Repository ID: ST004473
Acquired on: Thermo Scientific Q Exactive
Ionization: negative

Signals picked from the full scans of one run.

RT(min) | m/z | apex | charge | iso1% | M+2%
13.15 | 130.034 | 5.6e4 | - | - | -
13.15 | 177.888 | 5.4e4 | - | - | -
13.15 | 215.010 | 5.0e4 | - | - | -
13.15 | 172.098 | 4.2e4 | - | - | -
13.17 | 336.859 | 4.2e5 | - | - | -
13.17 | 197.885 | 2.0e5 | - | - | -
13.17 | 492.879 | 1.3e5 | - | - | -
13.17 | 320.828 | 1.2e5 | - | - | -
13.17 | 156.927 | 1.1e5 | - | - | -
13.17 | 528.950 | 9.8e4 | - | - | -
13.17 | 314.829 | 7.9e4 | - | - | -
13.17 | 612.828 | 7.7e4 | - | - | -
13.17 | 317.828 | 6.5e4 | - | - | -
13.17 | 576.757 | 6.5e4 | - | - | -
13.17 | 198.881 | 6.4e4 | - | - | -
13.17 | 226.830 | 5.3e4 | - | - | -
13.17 | 338.854 | 5.3e4 | - | - | -
13.17 | 322.829 | 5.0e4 | - | - | -
13.17 | 319.828 | 4.7e4 | - | - | -
13.19 | 103.040 | 2.6e5 | - | - | -
13.19 | 270.925 | 2.3e5 | - | - | -
13.19 | 456.808 | 1.6e5 | - | - | -
13.19 | 283.044 | 1.5e5 | - | - | -
13.19 | 358.841 | 1.1e5 | - | - | -
13.19 | 294.831 | 8.4e4 | - | - | -
13.19 | 318.827 | 8.2e4 | - | - | -
13.19 | 112.937 | 6.2e4 | - | - | -
13.19 | 185.082 | 5.3e4 | - | - | -
13.19 | 478.790 | 5.0e4 | - | - | -
13.19 | 192.948 | 4.9e4 | - | - | -
13.22 | 166.014 | 3.2e5 | - | - | -
13.22 | 196.903 | 2.4e5 | - | - | -
13.22 | 200.945 | 2.2e5 | - | - | -
13.22 | 216.854 | 1.9e5 | - | - | -
13.22 | 238.891 | 1.5e5 | - | - | -
13.22 | 260.873 | 1.2e5 | - | - | -
13.22 | 132.900 | 1.0e5 | - | - | -
13.22 | 218.942 | 8.4e4 | - | - | -
13.22 | 177.903 | 7.3e4 | - | - | -
13.22 | 137.892 | 7.1e4 | - | - | -
13.22 | 137.987 | 6.4e4 | - | - | -
13.22 | 173.009 | 6.3e4 | - | - | -
13.22 | 176.895 | 6.2e4 | - | - | -
13.22 | 95.976 | 6.0e4 | - | - | -
13.22 | 145.070 | 5.4e4 | - | - | -
13.22 | 270.889 | 4.4e4 | - | - | -
13.24 | 217.976 | 2.6e5 | - | - | -
13.24 | 133.014 | 2.2e5 | - | - | -
13.24 | 285.002 | 2.1e5 | - | - | -
13.24 | 161.914 | 1.6e5 | - | - | -
13.24 | 165.019 | 1.6e5 | - | - | -
13.24 | 100.934 | 1.5e5 | - | - | -
13.24 | 116.921 | 1.5e5 | - | - | -
13.24 | 132.923 | 1.4e5 | - | - | -
13.24 | 122.025 | 1.2e5 | - | - | -
13.24 | 196.904 | 1.1e5 | - | - | -
13.24 | 237.953 | 9.4e4 | - | - | -
13.24 | 158.939 | 9.2e4 | - | - | -
13.24 | 259.982 | 9.1e4 | - | - | -
13.24 | 113.926 | 7.6e4 | - | - | -
13.24 | 175.025 | 6.6e4 | - | - | -
13.24 | 100.926 | 6.4e4 | - | - | -
13.24 | 129.019 | 6.2e4 | - | - | -
13.24 | 175.061 | 4.7e4 | - | - | -
13.24 | 258.038 | 4.0e4 | - | - | -
13.26 | 259.091 | 1.9e5 | - | - | -
13.26 | 127.051 | 1.8e5 | - | - | -
13.26 | 141.070 | 1.1e5 | - | - | -
13.26 | 156.028 | 9.6e4 | - | - | -
13.26 | 265.011 | 7.3e4 | - | - | -
13.26 | 214.039 | 4.4e4 | - | - | -
13.26 | 341.985 | 4.3e4 | - | - | -
13.29 | 304.135 | 2.1e5 | - | - | -
13.29 | 195.089 | 1.0e5 | - | - | -
13.29 | 221.053 | 9.7e4 | - | - | -
13.29 | 167.044 | 8.6e4 | - | - | -
13.29 | 227.065 | 8.4e4 | - | - | -
13.29 | 249.987 | 7.7e4 | - | - | -
13.29 | 222.036 | 6.8e4 | - | - | -
13.29 | 286.102 | 5.6e4 | - | - | -
13.29 | 245.997 | 4.7e4 | - | - | -
13.31 | 234.976 | 2.0e5 | - | - | -
13.31 | 203.028 | 1.2e5 | - | - | -
13.31 | 292.016 | 1.1e5 | - | - | -
13.31 | 334.177 | 7.2e4 | - | - | -
13.31 | 159.023 | 5.5e4 | - | - | -
13.31 | 162.020 | 4.4e4 | - | - | -
13.31 | 249.047 | 4.1e4 | - | - | -
13.34 | 272.086 | 5.5e4 | - | - | -
13.34 | 173.082 | 4.9e4 | - | - | -
13.36 | 226.103 | 5.2e4 | - | - | -
13.38 | 245.075 | 3.8e5 | 1 | 7 | -
13.38 | 223.985 | 1.3e5 | - | - | -
13.38 | 147.030 | 1.1e5 | - | - | -
13.38 | 105.032 | 6.8e4 | - | - | -
13.38 | 203.960 | 6.1e4 | - | - | -
13.38 | 245.967 | 5.2e4 | - | - | -
13.38 | 219.976 | 4.2e4 | - | - | -
13.38 | 102.020 | 4.1e4 | - | - | -
13.41 | 186.038 | 3.8e5 | - | - | -
13.41 | 290.119 | 3.6e5 | - | - | -
13.41 | 278.001 | 3.2e5 | - | - | -
13.41 | 144.028 | 1.7e5 | - | - | -
13.41 | 253.042 | 7.1e4 | - | - | -
13.41 | 279.997 | 6.1e4 | - | - | -
13.41 | 191.069 | 5.8e4 | - | - | -
13.41 | 267.058 | 5.2e4 | - | - | -
13.41 | 166.036 | 5.1e4 | - | - | -
13.41 | 202.003 | 4.9e4 | - | - | -
13.41 | 159.993 | 4.6e4 | - | - | -
13.41 | 130.051 | 4.1e4 | - | - | -
13.41 | 131.046 | 3.9e4 | - | - | -
13.43 | 189.013 | 3.5e5 | - | - | -
13.43 | 231.982 | 9.7e4 | - | - | -
13.43 | 140.964 | 9.0e4 | - | - | -
13.43 | 130.040 | 7.8e4 | - | - | -
13.43 | 268.042 | 4.6e4 | - | - | -
13.43 | 108.029 | 4.2e4 | - | - | -
13.43 | 248.013 | 4.0e4 | - | - | -
13.46 | 208.020 | 1.6e5 | - | - | -
13.46 | 188.018 | 8.1e4 | - | - | -
13.46 | 275.024 | 4.5e4 | - | - | -
13.48 | 104.069 | 2.3e5 | - | - | -
13.48 | 90.971 | 2.0e5 | - | - | -
13.48 | 333.059 | 7.5e4 | - | - | -
13.48 | 239.872 | 7.5e4 | - | - | -
13.48 | 159.086 | 7.3e4 | - | - | -
13.48 | 186.026 | 4.9e4 | - | - | -
13.51 | 132.982 | 2.7e5 | - | - | -
13.51 | 162.893 | 2.3e5 | - | - | -
13.51 | 240.871 | 2.2e5 | - | - | -
13.51 | 300.193 | 2.1e5 | 1 | 14 | -
13.51 | 237.871 | 1.6e5 | - | - | -
13.51 | 159.894 | 1.4e5 | - | - | -
13.51 | 104.001 | 1.4e5 | - | - | -
13.53 | 242.080 | 3.3e5 | - | - | -
13.53 | 202.026 | 1.6e5 | - | - | -
13.53 | 238.870 | 1.5e5 | - | - | -
13.53 | 160.893 | 1.5e5 | - | - | -
13.53 | 234.872 | 1.4e5 | - | - | -
13.53 | 156.895 | 1.3e5 | - | - | -
13.53 | 161.894 | 9.9e4 | - | - | -
13.53 | 242.873 | 9.0e4 | - | - | -
13.53 | 236.871 | 8.6e4 | - | - | -
13.53 | 171.006 | 8.0e4 | - | - | -
13.53 | 158.893 | 7.9e4 | - | - | -
13.53 | 318.096 | 5.6e4 | - | - | -
13.58 | 114.934 | 3.9e5 | - | - | -
13.58 | 135.895 | 1.3e5 | - | - | -
13.58 | 127.015 | 1.1e5 | - | - | -
13.58 | 314.930 | 1.0e5 | - | - | -
13.58 | 164.895 | 8.3e4 | - | - | -
13.58 | 159.971 | 6.3e4 | - | - | -
13.58 | 132.900 | 6.0e4 | - | - | -
13.58 | 270.889 | 4.0e4 | - | - | -
13.60 | 118.927 | 2.3e5 | - | - | -
13.60 | 273.883 | 1.4e5 | - | - | -
13.60 | 140.963 | 8.9e4 | - | - | -
13.60 | 194.819 | 7.4e4 | - | - | -
13.60 | 144.067 | 6.1e4 | - | - | -
13.60 | 350.861 | 3.9e4 | - | - | -
13.62 | 407.090 | 2.3e5 | - | - | -
13.62 | 196.904 | 1.1e5 | - | - | -
13.62 | 92.975 | 8.1e4 | - | - | -
13.62 | 132.030 | 4.2e4 | - | - | -
13.67 | 104.070 | 6.1e4 | - | - | -
13.67 | 194.994 | 4.7e4 | - | - | -
13.67 | 116.112 | 4.0e4 | - | - | -
13.72 | 106.041 | 3.7e5 | - | - | -
13.72 | 140.963 | 8.8e4 | - | - | -
13.72 | 116.970 | 4.6e4 | - | - | -
13.74 | 303.997 | 6.5e4 | - | - | -
13.74 | 388.023 | 4.1e4 | - | - | -
13.77 | 354.958 | 1.8e5 | - | - | -
13.77 | 343.002 | 9.4e4 | - | - | -
13.77 | 356.953 | 7.8e4 | - | - | -
13.77 | 280.043 | 7.0e4 | - | - | -
13.79 | 120.012 | 1.9e5 | - | - | -
13.79 | 300.991 | 1.3e5 | - | - | -
13.79 | 240.016 | 7.7e4 | - | - | -
13.79 | 501.023 | 6.9e4 | - | - | -
13.79 | 366.963 | 6.8e4 | - | - | -
13.79 | 237.953 | 4.6e4 | - | - | -
13.79 | 307.008 | 4.4e4 | - | - | -
13.82 | 161.045 | 4.5e5 | 1 | 5 | -
13.82 | 278.981 | 2.6e5 | 1 | 11 | -
13.82 | 284.099 | 1.8e5 | - | - | -
13.82 | 286.177 | 1.4e5 | - | - | -
13.82 | 215.033 | 1.3e5 | - | - | -
13.82 | 298.114 | 1.1e5 | - | - | -
13.82 | 125.024 | 9.9e4 | - | - | -
13.82 | 99.009 | 7.6e4 | - | - | -
13.82 | 86.025 | 6.7e4 | - | - | -
13.82 | 283.030 | 6.5e4 | - | - | -
13.82 | 523.004 | 6.4e4 | - | - | -
13.82 | 201.038 | 6.1e4 | - | - | -
13.82 | 544.986 | 4.9e4 | - | - | -
13.84 | 95.010 | 7.1e4 | - | - | -
13.84 | 97.029 | 4.7e4 | - | - | -
13.89 | 238.898 | 6.0e4 | - | - | -
